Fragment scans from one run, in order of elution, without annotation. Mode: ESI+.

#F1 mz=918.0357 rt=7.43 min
136.075 ... 100 | 120.080 ... 82 | 129.101 ... 55 | 315.129 ... 51 | 794.402 ... 46 |
326.170 ... 44 | 244.091 ... 44 | 284.194 ... 43 | 183.148 ... 38 | 204.133 ... 31 |
907.484 ... 28 | 185.127 ... 25 | 314.115 ... 22 | 428.212 ... 22 | 171.111 ... 22 |
242.149 ... 21 | 157.132 ... 21 | 221.126 ... 21 | 631.339 ... 21 | 795.404 ... 21 |
454.230 ... 20 | 217.063 ... 20 | 313.185 ... 19 | 478.191 ... 17 | 525.266 ... 16 |
249.122 ... 15 | 355.231 ... 14 | 388.253 ... 14 | 407.153 ... 14 | 517.296 ... 14 |
429.178 ... 14 | 227.174 ... 13 | 591.272 ... 13 | 908.488 ... 13 | 201.067 ... 12 |
398.277 ... 12

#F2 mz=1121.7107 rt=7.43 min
326.169 ... 100 | 136.075 ... 95 | 794.402 ... 81 | 314.115 ... 73 | 120.080 ... 68 |
183.148 ... 66 | 204.133 ... 63 | 244.092 ... 58 | 907.489 ... 53 | 315.127 ... 49 |
454.228 ... 48 | 1091.611 ... 42 | 1020.577 ... 42 | 129.101 ... 41 | 217.062 ... 38 |
284.196 ... 37 | 908.486 ... 37 | 1021.572 ... 37 | 429.180 ... 36 | 631.339 ... 35 |
795.408 ... 31 | 525.265 ... 28 | 388.255 ... 28 | 428.211 ... 28 | 221.128 ... 27 |
741.323 ... 27 | 355.233 ... 26 | 591.275 ... 26 | 317.216 ... 25 | 242.147 ... 25 |
286.120 ... 25 | 383.264 ... 24 | 343.197 ... 23 | 346.174 ... 23 | 632.344 ... 21 |
313.184 ... 20

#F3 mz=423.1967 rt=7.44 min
423.197 ... 100 | 331.214 ... 15 | 420.236 ... 15 | 149.017 ... 12 | 312.799 ... 10 |
231.892 ... 10 | 277.921 ... 10 | 313.228 ... 9 | 320.799 ... 9 | 269.091 ... 9 |
112.999 ... 8 | 256.101 ... 8 | 324.072 ... 8 | 382.241 ... 8 | 244.906 ... 8 |
341.777 ... 8 | 210.088 ... 8 | 253.135 ... 8 | 283.108 ... 8 | 331.388 ... 8 |
351.097 ... 8 | 113.978 ... 8 | 342.042 ... 8 | 365.732 ... 8 | 273.899 ... 8 |
318.758 ... 8 | 183.821 ... 8 | 397.144 ... 8 | 411.118 ... 8 | 237.897 ... 7 |
246.880 ... 7 | 289.198 ... 7 | 334.838 ... 7 | 201.020 ... 7 | 320.984 ... 7 |
144.994 ... 7

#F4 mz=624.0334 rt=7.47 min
622.029 ... 100 | 540.004 ... 12 | 477.989 ... 5 | 475.992 ... 4 | 393.968 ... 4 |
455.985 ... 3 | 558.015 ... 3 | 624.034 ... 2 | 413.976 ... 2

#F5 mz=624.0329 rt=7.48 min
622.029 ... 100 | 540.005 ... 13 | 477.987 ... 5 | 558.015 ... 4 | 393.969 ... 4 |
475.992 ... 3 | 624.032 ... 3 | 455.985 ... 2 | 541.009 ... 2

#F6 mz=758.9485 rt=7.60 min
475.169 ... 100 | 110.069 ... 34 | 476.174 ... 33 | 136.075 ... 28 | 129.101 ... 28 |
120.080 ... 27 | 177.111 ... 24 | 159.090 ... 24 | 173.129 ... 20 | 133.082 ... 19 |
320.123 ... 18 | 299.138 ... 18 | 213.088 ... 18 | 184.070 ... 16 | 241.132 ... 16 |
209.104 ... 15 | 101.072 ... 15 | 132.081 ... 15 | 404.234 ... 15 | 193.096 ... 15 |
166.091 ... 14 | 199.134 ... 14 | 185.096 ... 14 | 185.127 ... 14 | 320.158 ... 14 |
200.103 ... 13 | 328.099 ... 13 | 200.144 ... 12 | 214.118 ... 12 | 226.120 ... 12 |
183.147 ... 12 | 181.108 ... 12 | 141.101 ... 12 | 215.097 ... 11 | 281.125 ... 11 |
130.062 ... 11

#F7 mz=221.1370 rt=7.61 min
149.022 ... 100 | 121.027 ... 12 | 150.025 ... 10 | 207.027 ... 5 | 209.009 ... 4 |
210.010 ... 4 | 101.949 ... 3 | 133.012 ... 3 | 157.067 ... 3 | 207.085 ... 3 |
158.924 ... 3 | 208.036 ... 3 | 180.906 ... 3 | 128.063 ... 3 | 177.066 ... 3 |
135.930 ... 2 | 171.013 ... 2 | 137.963 ... 2 | 158.015 ... 2 | 139.990 ... 2 |
129.093 ... 2 | 206.097 ... 2 | 97.963 ... 2 | 113.942 ... 2 | 120.076 ... 2

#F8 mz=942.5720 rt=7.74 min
120.079 ... 100 | 129.100 ... 78 | 136.075 ... 38 | 104.054 ... 35 | 199.069 ... 35 |
564.274 ... 30 | 225.125 ... 30 | 211.147 ... 29 | 823.985 ... 28 | 772.973 ... 28 |
216.096 ... 27 | 207.114 ... 27 | 187.071 ... 26 | 260.112 ... 26 | 201.121 ... 25 |
240.130 ... 25 | 716.445 ... 25 | 130.051 ... 23 | 173.125 ... 23 | 254.148 ... 23 |
317.144 ... 23 | 159.085 ... 23 | 200.138 ... 23 | 774.426 ... 23 | 347.136 ... 22 |
259.102 ... 21 | 840.389 ... 21 | 170.089 ... 21 | 155.078 ... 21 | 152.105 ... 21 |
157.094 ... 20 | 153.068 ... 20 | 348.159 ... 20 | 259.096 ... 20 | 470.244 ... 20 |
169.135 ... 20

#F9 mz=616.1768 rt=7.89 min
616.175 ... 100 | 557.163 ... 33 | 102.066 ... 24 | 168.108 ... 18 | 133.084 ... 17 |
190.118 ... 16 | 124.080 ... 14 | 113.056 ... 13 | 177.113 ... 13 | 614.178 ... 13 |
498.166 ... 11 | 313.158 ... 11 | 189.105 ... 10 | 221.134 ... 10 | 152.057 ... 10 |
208.099 ... 10 | 362.186 ... 10 | 183.056 ... 9 | 144.079 ... 9 | 165.071 ... 9 |
210.114 ... 9 | 146.087 ... 9 | 196.946 ... 9 | 525.279 ... 9 | 153.050 ... 9 |
558.170 ... 9 | 205.116 ... 9 | 239.777 ... 9 | 552.336 ... 9 | 148.050 ... 9 |
184.066 ... 9 | 203.111 ... 9 | 444.095 ... 9 | 155.100 ... 8 | 483.225 ... 8 |
525.624 ... 8

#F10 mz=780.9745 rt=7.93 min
129.101 ... 100 | 120.080 ... 57 | 159.090 ... 57 | 136.074 ... 29 | 235.125 ... 17 |
133.086 ... 14 | 254.145 ... 13 | 130.066 ... 13 | 234.127 ... 12 | 183.112 ... 12 |
157.135 ... 12 | 226.122 ... 12 | 110.070 ... 12 | 181.057 ... 12 | 169.095 ... 12 |
245.079 ... 12 | 215.117 ... 12 | 169.132 ... 11 | 171.113 ... 11 | 177.110 ... 11 |
201.120 ... 11 | 199.068 ... 11 | 313.188 ... 11 | 638.309 ... 11 | 155.098 ... 10 |
173.127 ... 10 | 641.400 ... 10 | 769.362 ... 10 | 168.107 ... 10 | 186.124 ... 10 |
242.148 ... 10 | 284.152 ... 10 | 141.099 ... 9 | 160.090 ... 9 | 544.804 ... 9 |
201.083 ... 9

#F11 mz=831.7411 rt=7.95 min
129.101 ... 100 | 159.090 ... 89 | 120.080 ... 71 | 110.070 ... 40 | 136.074 ... 40 |
186.122 ... 39 | 199.070 ... 37 | 199.107 ... 35 | 130.069 ... 34 | 216.097 ... 34 |
213.086 ... 32 | 716.933 ... 31 | 173.124 ... 30 | 171.073 ... 28 | 211.142 ... 28 |
630.413 ... 28 | 200.134 ... 28 | 212.137 ... 28 | 292.124 ... 27 | 103.053 ... 27 |
243.132 ... 26 | 160.090 ... 26 | 657.855 ... 26 | 141.066 ... 25 | 242.149 ... 25 |
256.126 ... 25 | 187.105 ... 25 | 195.112 ... 25 | 311.181 ... 24 | 226.116 ... 24 |
157.130 ... 24 | 181.056 ... 24 | 259.105 ... 24 | 302.194 ... 23 | 401.232 ... 23 |
194.112 ... 23

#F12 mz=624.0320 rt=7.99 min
622.029 ... 100 | 540.004 ... 12 | 558.015 ... 5 | 477.987 ... 4 | 393.969 ... 4 |
475.992 ... 4 | 455.987 ... 2 | 415.971 ... 2 | 624.031 ... 2

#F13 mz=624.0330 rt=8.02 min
622.029 ... 100 | 540.005 ... 14 | 477.988 ... 5 | 558.016 ... 4 | 393.968 ... 4 |
475.994 ... 3 | 455.986 ... 3 | 624.032 ... 2 | 331.952 ... 2

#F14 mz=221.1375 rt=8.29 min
149.022 ... 100 | 121.027 ... 28 | 190.994 ... 13 | 113.961 ... 12 | 98.913 ... 11 |
149.050 ... 10 | 150.025 ... 10 | 153.991 ... 10 | 114.975 ... 9 | 176.978 ... 9 |
111.041 ... 8 | 114.947 ... 8 | 139.995 ... 8 | 156.890 ... 8 | 105.948 ... 7 |
168.925 ... 7 | 210.004 ... 7 | 134.898 ... 7 | 124.079 ... 7 | 187.973 ... 7 |
174.895 ... 7 | 211.904 ... 7 | 121.065 ... 7 | 118.967 ... 7 | 98.897 ... 6 |
111.076 ... 6 | 136.942 ... 6 | 155.968 ... 6 | 183.907 ... 6 | 194.912 ... 6 |
151.182 ... 6 | 162.109 ... 6 | 159.938 ... 5 | 181.918 ... 5 | 204.135 ... 5 |
94.948 ... 4

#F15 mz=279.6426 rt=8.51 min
184.070 ... 100 | 112.989 ... 38 | 162.943 ... 35 | 136.929 ... 33 | 118.919 ... 22 |
180.955 ... 18 | 154.938 ... 17 | 104.105 ... 17 | 124.999 ... 15 | 210.966 ... 14 |
131.000 ... 14 | 185.071 ... 14 | 91.053 ... 12 | 163.953 ... 10 | 192.953 ... 10 |
166.059 ... 9 | 139.029 ... 9 | 158.041 ... 9 | 156.889 ... 9 | 198.962 ... 8 |
195.911 ... 7 | 169.928 ... 7 | 136.056 ... 7 | 240.103 ... 6 | 172.948 ... 6 |
228.976 ... 6 | 104.997 ... 6 | 125.999 ... 6 | 167.914 ... 6 | 226.013 ... 6 |
236.977 ... 5 | 216.974 ... 5 | 244.021 ... 5 | 135.921 ... 5 | 181.026 ... 5 |
181.962 ... 5

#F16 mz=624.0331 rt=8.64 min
622.029 ... 100 | 540.005 ... 11 | 477.988 ... 5 | 558.016 ... 4 | 393.967 ... 3 |
624.033 ... 3 | 475.992 ... 3 | 455.986 ... 3 | 413.974 ... 3 | 541.007 ... 2

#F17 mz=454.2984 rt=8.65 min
313.276 ... 100 | 282.281 ... 20 | 314.280 ... 19 | 155.011 ... 5 | 239.238 ... 4 |
283.285 ... 3 | 315.282 ... 3 | 95.086 ... 2

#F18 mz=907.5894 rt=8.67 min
313.276 ... 100 | 454.296 ... 80 | 436.287 ... 28 | 314.279 ... 21 | 455.300 ... 16 |
393.241 ... 10 | 437.293 ... 9 | 216.062 ... 9 | 282.277 ... 7 | 136.077 ... 5 |
456.300 ... 5 | 129.102 ... 4 | 120.079 ... 4 | 173.128 ... 4 | 331.132 ... 3 |
104.109 ... 3 | 144.076 ... 3 | 159.092 ... 3 | 283.285 ... 3 | 330.150 ... 3 |
141.104 ... 3 | 155.008 ... 3 | 394.244 ... 3 | 173.099 ... 3 | 234.132 ... 3 |
528.812 ... 2 | 130.066 ... 2 | 496.342 ... 2 | 173.018 ... 2 | 315.282 ... 2 |
218.183 ... 2 | 344.769 ... 2 | 142.032 ... 2 | 146.104 ... 2 | 631.969 ... 2 |
457.296 ... 2

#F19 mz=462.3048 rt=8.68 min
290.288 ... 100 | 308.299 ... 57 | 291.292 ... 23 | 444.295 ... 13 | 388.265 ... 11 |
462.305 ... 11 | 98.983 ... 9 | 309.302 ... 6 | 142.028 ... 6 | 247.244 ... 6 |
194.193 ... 6 | 121.102 ... 6 | 155.011 ... 5 | 119.088 ... 5 | 220.210 ... 5 |
112.114 ... 5 | 135.119 ... 5 | 109.106 ... 4 | 389.268 ... 4 | 274.899 ... 4 |
136.113 ... 4 | 445.303 ... 4 | 147.116 ... 4 | 276.120 ... 4 | 122.103 ... 3 |
356.401 ... 3 | 182.193 ... 3 | 408.839 ... 3 | 123.123 ... 3 | 151.153 ... 3 |
206.198 ... 3 | 207.035 ... 3 | 376.734 ... 3 | 378.059 ... 3 | 444.928 ... 3 |
91.055 ... 3

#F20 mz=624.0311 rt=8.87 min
622.029 ... 100 | 540.005 ... 11 | 477.988 ... 5 | 558.015 ... 4 | 393.970 ... 4 |
475.992 ... 3 | 624.032 ... 3 | 331.951 ... 3 | 455.985 ... 2 | 541.006 ... 2

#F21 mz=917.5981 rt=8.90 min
339.288 ... 100 | 480.307 ... 96 | 438.296 ... 74 | 481.311 ... 29 | 340.291 ... 27 |
462.296 ... 27 | 439.300 ... 19 | 266.282 ... 16 | 284.293 ... 14 | 420.286 ... 12 |
308.291 ... 10 | 463.298 ... 9 | 419.254 ... 7 | 216.061 ... 6 | 155.009 ... 5 |
341.292 ... 5 | 482.359 ... 5 | 482.313 ... 5 | 265.250 ... 4 | 440.304 ... 4 |
364.261 ... 4 | 285.298 ... 4 | 267.285 ... 3 | 309.294 ... 3 | 198.051 ... 3 |
464.303 ... 3

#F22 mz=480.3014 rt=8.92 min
339.283 ... 100 | 340.286 ... 23 | 308.288 ... 21 | 155.006 ... 6 | 265.247 ... 5 |
309.292 ... 4 | 173.016 ... 4 | 135.113 ... 3 | 184.069 ... 3 | 341.288 ... 3 |
121.099 ... 3 | 98.981 ... 3 | 247.237 ... 2 | 149.129 ... 2

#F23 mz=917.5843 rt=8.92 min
480.299 ... 100 | 339.283 ... 98 | 438.290 ... 72 | 481.302 ... 33 | 266.278 ... 26 |
462.290 ... 25 | 340.286 ... 25 | 439.294 ... 17 | 284.288 ... 11 | 419.248 ... 11 |
420.276 ... 10 | 155.007 ... 10 | 308.288 ... 10 | 463.293 ... 9 | 482.300 ... 8 |
395.250 ... 6 | 184.072 ... 6 | 522.343 ... 6 | 544.335 ... 5 | 440.298 ... 5 |
157.127 ... 5 | 129.097 ... 4 | 104.105 ... 4 | 216.056 ... 4 | 265.246 ... 4 |
464.302 ... 4 | 198.050 ... 4 | 267.285 ... 4 | 536.279 ... 4 | 421.277 ... 3 |
485.257 ... 3 | 475.205 ... 3 | 526.247 ... 3 | 589.383 ... 3 | 215.828 ... 3 |
341.285 ... 3

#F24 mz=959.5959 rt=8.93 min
522.345 ... 100 | 480.299 ... 54 | 339.282 ... 50 | 523.348 ... 26 | 184.069 ... 23 |
104.104 ... 20 | 462.286 ... 15 | 340.286 ... 12 | 481.301 ... 12 | 504.336 ... 10 |
438.286 ... 7 | 524.346 ... 4 | 463.294 ... 4 | 308.287 ... 3 | 524.296 ... 3 |
216.057 ... 3 | 544.328 ... 3 | 522.435 ... 3 | 185.079 ... 3 | 505.338 ... 2 |
129.100 ... 2 | 284.284 ... 2 | 155.007 ... 2 | 502.319 ... 2 | 482.305 ... 2 |
482.348 ... 2 | 613.341 ... 2 | 440.290 ... 2 | 342.287 ... 2 | 309.290 ... 2

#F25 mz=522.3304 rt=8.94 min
184.064 ... 100 | 104.101 ... 28 | 522.329 ... 24 | 124.993 ... 9 | 185.066 ... 8 |
339.270 ... 6 | 504.317 ... 5 | 258.095 ... 4 | 166.053 ... 3

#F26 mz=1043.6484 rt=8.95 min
522.327 ... 100 | 523.330 ... 25 | 184.062 ... 21 | 1043.648 ... 12 | 104.101 ... 11 |
504.316 ... 5 | 524.332 ... 4

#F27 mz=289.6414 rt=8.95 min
184.062 ... 100 | 237.978 ... 60 | 255.989 ... 59 | 124.992 ... 51 | 240.083 ... 44 |
196.917 ... 32 | 181.013 ... 29 | 170.902 ... 28 | 104.101 ... 28 | 199.926 ... 28 |
214.928 ... 25 | 206.912 ... 24 | 180.069 ... 19 | 257.993 ... 18 | 254.943 ... 18 |
268.990 ... 18 | 188.912 ... 16 | 281.998 ... 16 | 223.984 ... 15 | 273.996 ... 15 |
209.923 ... 15 | 258.996 ... 15 | 185.063 ... 14 | 239.980 ... 13 | 198.103 ... 13 |
272.981 ... 12 | 180.900 ... 11 | 183.096 ... 11 | 211.920 ... 11 | 174.980 ... 11 |
166.056 ... 10 | 93.063 ... 10 | 178.911 ... 10 | 168.066 ... 10 | 252.942 ... 10 |
207.914 ... 10

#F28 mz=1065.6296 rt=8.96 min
544.307 ... 100 | 485.236 ... 31 | 104.101 ... 29 | 545.310 ... 26 | 1065.628 ... 11 |
522.326 ... 10 | 486.240 ... 7 | 184.061 ... 5 | 105.103 ... 5 | 546.311 ... 4 |
523.331 ... 3

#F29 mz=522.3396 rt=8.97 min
184.067 ... 100 | 104.103 ... 31 | 522.337 ... 23 | 124.995 ... 11 | 185.069 ... 8 |
504.326 ... 6 | 339.275 ... 6 | 258.100 ... 4 | 166.056 ... 3 | 505.329 ... 2

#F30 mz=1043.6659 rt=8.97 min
522.336 ... 100 | 184.066 ... 25 | 523.339 ... 25 | 104.102 ... 13 | 1043.665 ... 9 |
504.322 ... 5 | 524.340 ... 4 | 185.069 ... 3

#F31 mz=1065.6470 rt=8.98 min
544.316 ... 100 | 485.245 ... 46 | 104.103 ... 38 | 545.317 ... 28 | 522.332 ... 18 |
486.250 ... 14 | 1065.651 ... 10 | 546.323 ... 9 | 184.066 ... 6 | 105.105 ... 4 |
378.986 ... 3 | 523.343 ... 3 | 504.325 ... 3 | 541.321 ... 3 | 241.174 ... 3 |
547.321 ... 3 | 340.273 ... 2 | 625.437 ... 2 | 672.443 ... 2 | 138.052 ... 2 |
415.172 ... 2 | 445.836 ... 2 | 340.231 ... 2 | 319.241 ... 2 | 102.085 ... 2 |
183.109 ... 2 | 311.142 ... 2 | 441.010 ... 2 | 358.095 ... 2 | 349.756 ... 2 |
1062.656 ... 2

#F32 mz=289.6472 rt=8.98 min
184.065 ... 100 | 124.993 ... 70 | 237.983 ... 53 | 240.089 ... 49 | 196.921 ... 38 |
199.928 ... 37 | 166.055 ... 36 | 255.995 ... 33 | 104.103 ... 32 | 206.917 ... 31 |
259.002 ... 30 | 183.097 ... 29 | 214.932 ... 28 | 223.989 ... 24 | 140.977 ... 22 |
140.981 ... 22 | 142.990 ... 22 | 239.982 ... 22 | 268.995 ... 22 | 252.945 ... 21 |
181.017 ... 21 | 180.073 ... 20 | 198.105 ... 18 | 181.075 ... 18 | 214.956 ... 18 |
241.091 ... 17 | 272.979 ... 16 | 102.087 ... 16 | 201.925 ... 16 | 225.941 ... 16 |
198.082 ... 15 | 170.906 ... 15 | 149.014 ... 15 | 154.990 ... 15 | 167.001 ... 15 |
254.944 ... 15

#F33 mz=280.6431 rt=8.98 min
184.065 ... 100 | 112.986 ... 60 | 104.101 ... 49 | 136.925 ... 41 | 154.937 ... 39 |
124.993 ... 33 | 162.939 ... 31 | 118.915 ... 29 | 210.959 ... 28 | 135.920 ... 27 |
180.951 ... 21 | 139.025 ... 20 | 192.951 ... 19 | 199.964 ... 17 | 208.875 ... 16 |
130.996 ... 15 | 174.894 ... 15 | 130.021 ... 14 | 149.019 ... 14 | 182.969 ... 13 |
123.041 ... 12 | 251.113 ... 11 | 181.984 ... 11 | 90.099 ... 10 | 91.052 ... 10 |
216.968 ... 10 | 199.859 ... 10 | 158.027 ... 10 | 116.979 ... 10 | 190.866 ... 10 |
178.934 ... 9 | 258.029 ... 9 | 185.072 ... 9 | 201.944 ... 9 | 206.018 ... 9 |
219.852 ... 9

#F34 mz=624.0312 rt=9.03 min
622.028 ... 100 | 540.005 ... 13 | 477.988 ... 7 | 558.016 ... 5 | 475.993 ... 4 |
393.968 ... 4 | 455.984 ... 3 | 413.975 ... 3 | 624.034 ... 2 | 415.971 ... 2

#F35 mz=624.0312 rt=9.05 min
622.029 ... 100 | 540.005 ... 14 | 477.986 ... 6 | 558.016 ... 5 | 475.991 ... 3 |
393.968 ... 3 | 455.985 ... 3 | 624.034 ... 3 | 415.971 ... 3 | 413.975 ... 2 |
541.008 ... 2 | 331.953 ... 2

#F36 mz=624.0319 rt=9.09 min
622.029 ... 100 | 540.005 ... 12 | 558.017 ... 5 | 477.989 ... 5 | 393.968 ... 3 |
455.986 ... 3 | 475.992 ... 3 | 624.031 ... 2

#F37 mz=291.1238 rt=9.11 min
211.025 ... 100 | 225.041 ... 98 | 227.018 ... 61 | 193.014 ... 61 | 207.031 ... 38 |
209.011 ... 35 | 115.965 ... 31 | 198.114 ... 26 | 117.959 ... 23 | 212.030 ... 21 |
192.003 ... 20 | 194.017 ... 19 | 226.042 ... 18 | 210.008 ... 18 | 228.025 ... 18 |
195.010 ... 17 | 136.930 ... 14 | 191.006 ... 12 | 213.021 ... 10 | 232.890 ... 10 |
160.036 ... 10 | 162.931 ... 10 | 145.106 ... 10 | 167.070 ... 10 | 175.991 ... 10 |
166.102 ... 10 | 124.084 ... 10 | 230.008 ... 9 | 231.929 ... 9 | 245.945 ... 9 |
259.001 ... 9 | 172.138 ... 9 | 248.213 ... 9 | 229.017 ... 9 | 245.029 ... 9 |
288.163 ... 9

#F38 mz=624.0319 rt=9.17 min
622.029 ... 100 | 540.005 ... 12 | 477.987 ... 4 | 558.016 ... 4 | 475.992 ... 3 |
393.971 ... 3 | 624.032 ... 3 | 415.972 ... 2 | 455.987 ... 2 | 413.976 ... 2

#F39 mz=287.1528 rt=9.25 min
180.079 ... 100 | 181.085 ... 28 | 198.114 ... 19 | 182.094 ... 15 | 195.089 ... 8 |
230.862 ... 6 | 197.108 ... 6 | 189.864 ... 6 | 194.872 ... 6 | 183.101 ... 5 |
233.906 ... 5 | 129.066 ... 5 | 192.874 ... 5 | 271.119 ... 5 | 225.886 ... 4 |
199.864 ... 4 | 199.115 ... 4 | 207.873 ... 4 | 218.887 ... 4 | 133.983 ... 4 |
195.943 ... 4 | 239.956 ... 4 | 159.083 ... 4 | 200.862 ... 4 | 235.896 ... 3 |
168.077 ... 3 | 241.121 ... 3 | 115.962 ... 3 | 193.929 ... 3 | 199.962 ... 3 |
118.922 ... 3 | 147.116 ... 3 | 231.896 ... 3 | 203.871 ... 3 | 254.006 ... 3 |
212.994 ... 3

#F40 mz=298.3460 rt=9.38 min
298.349 ... 100 | 215.887 ... 34 | 186.219 ... 18 | 158.189 ... 17 | 119.954 ... 15 |
192.955 ... 15 | 117.957 ... 13 | 172.916 ... 12 | 207.872 ... 12 | 213.939 ... 12 |
189.864 ... 11 | 147.096 ... 11 | 136.932 ... 11 | 118.967 ... 11 | 210.880 ... 11 |
183.937 ... 10 | 185.924 ... 10 | 273.975 ... 10 | 100.972 ... 10 | 121.097 ... 10 |
235.864 ... 10 | 145.100 ... 10 | 151.006 ... 10 | 210.955 ... 10 | 246.978 ... 10 |
181.929 ... 10 | 149.024 ... 9 | 208.946 ... 9 | 215.954 ... 9 | 186.939 ... 9 |
223.884 ... 9 | 256.970 ... 8 | 217.885 ... 8 | 113.965 ... 8 | 155.081 ... 8 |
240.104 ... 8

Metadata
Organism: Homo sapiens
Mass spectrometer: maXis
Study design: Human gastrointestinal mucosal biopsies and stool were profiled by untargeted LC-MS metabolomics. Aqueous and organic extraction fractions were measured separately.
Preparation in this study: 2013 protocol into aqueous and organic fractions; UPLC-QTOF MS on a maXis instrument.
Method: aqueous extract, maXis
Material: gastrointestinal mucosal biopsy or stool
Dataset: Human dataset
